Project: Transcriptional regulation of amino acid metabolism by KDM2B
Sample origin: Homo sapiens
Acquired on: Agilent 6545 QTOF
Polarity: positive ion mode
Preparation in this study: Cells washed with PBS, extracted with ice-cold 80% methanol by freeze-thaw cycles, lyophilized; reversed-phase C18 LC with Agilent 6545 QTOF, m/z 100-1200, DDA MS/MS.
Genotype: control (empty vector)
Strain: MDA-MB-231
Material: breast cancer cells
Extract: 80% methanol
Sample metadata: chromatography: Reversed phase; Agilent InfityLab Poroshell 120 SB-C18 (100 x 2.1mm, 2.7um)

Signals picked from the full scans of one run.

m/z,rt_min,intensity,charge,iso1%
290.231,15.63,5.1e5,-,-
386.232,15.63,4.0e5,1,26
335.124,15.63,2.0e5,-,-
362.253,15.63,1.9e5,-,-
136.021,15.64,2.3e5,-,-
153.005,15.65,1.7e5,-,-
197.189,15.65,1.7e5,-,-
117.102,15.66,3.0e5,-,-
380.242,15.66,2.9e5,-,-
391.153,15.66,2.0e5,-,-
352.259,15.67,1.4e6,1,19
407.126,15.67,9.9e5,1,24
325.320,15.67,9.1e5,1,23
264.195,15.67,6.1e5,-,-
306.193,15.67,4.8e5,-,-
366.263,15.67,3.3e5,-,-
174.988,15.67,1.7e5,-,-
368.242,15.67,1.5e5,-,-
286.273,15.68,4.6e5,-,-
269.247,15.70,9.3e5,-,-
139.075,15.70,1.8e5,-,-
284.294,15.71,4.2e5,-,-
507.143,15.71,3.9e5,1,38
289.236,15.71,2.3e5,-,-
303.206,15.72,2.4e5,-,-
335.232,15.73,2.7e5,-,-
469.128,15.74,2.2e5,-,-
404.300,15.74,1.7e5,-,-
288.216,15.75,7.4e5,-,-
330.262,15.75,3.6e5,-,-
181.038,15.78,5.6e5,-,-
461.077,15.79,5.2e5,1,23
261.184,15.79,4.4e5,-,-
274.273,15.80,2.5e5,-,-
436.326,15.80,1.9e5,-,-
453.367,15.80,1.8e5,1,37
139.111,15.80,1.7e5,-,-
300.991,15.80,1.5e5,-,-
130.987,15.81,2.7e5,-,-
101.060,15.81,2.0e5,-,-
104.075,15.82,3.5e5,-,-
275.105,15.82,2.8e5,-,-
323.232,15.83,1.3e6,1,20
364.294,15.83,1.3e6,1,26
391.131,15.83,1.2e6,1,22
378.274,15.83,4.9e5,1,33
163.111,15.83,4.3e5,-,-
289.190,15.83,3.7e5,-,-
350.279,15.83,2.8e5,-,-
203.142,15.83,2.5e5,-,-
478.337,15.83,1.6e5,-,-
369.135,15.85,7.9e5,1,17
337.108,15.85,5.8e5,-,-
353.162,15.85,4.1e5,-,-
351.124,15.85,3.7e5,-,-
322.248,15.85,3.5e5,-,-
259.166,15.85,3.3e5,-,-
308.232,15.85,3.2e5,-,-
375.158,15.85,2.1e5,-,-
233.153,15.85,1.9e5,-,-
286.237,15.85,1.6e5,-,-
685.605,15.85,1.5e5,-,-
362.253,15.86,1.9e5,-,-
413.230,15.87,2.1e5,-,-
321.165,15.87,1.5e5,-,-
382.315,15.88,4.1e5,1,20
339.345,15.88,1.6e5,-,-
313.142,15.89,9.3e5,-,-
315.194,15.89,9.0e5,-,-
266.211,15.89,3.4e5,-,-
117.091,15.89,2.7e5,-,-
334.221,15.89,2.7e5,-,-
249.184,15.90,9.4e5,1,16
312.325,15.90,8.8e5,-,-
236.073,15.90,8.6e5,1,21
314.268,15.90,4.6e5,-,-
239.200,15.90,3.9e5,1,18
136.112,15.90,2.5e5,-,-
207.174,15.90,2.3e5,-,-
417.321,15.90,2.0e5,-,-
297.241,15.92,7.6e5,1,20
257.210,15.92,6.4e5,-,-
276.216,15.92,3.5e5,-,-
260.221,15.92,2.0e5,-,-
137.132,15.92,1.5e5,-,-
326.378,15.93,1.2e6,1,26
243.195,15.93,5.1e5,-,-
287.221,15.93,2.6e5,-,-
209.189,15.93,1.6e5,-,-
342.300,15.93,1.6e5,-,-
273.205,15.94,5.1e5,-,-
426.341,15.94,3.9e5,-,-
130.963,15.94,2.6e5,-,-
251.200,15.94,2.3e5,-,-
174.988,15.95,2.1e5,-,-
324.216,15.95,1.7e5,-,-
181.038,15.96,6.5e5,-,-
206.166,15.96,1.9e5,-,-
334.294,15.96,1.7e5,-,-
360.361,15.97,1.3e6,1,28
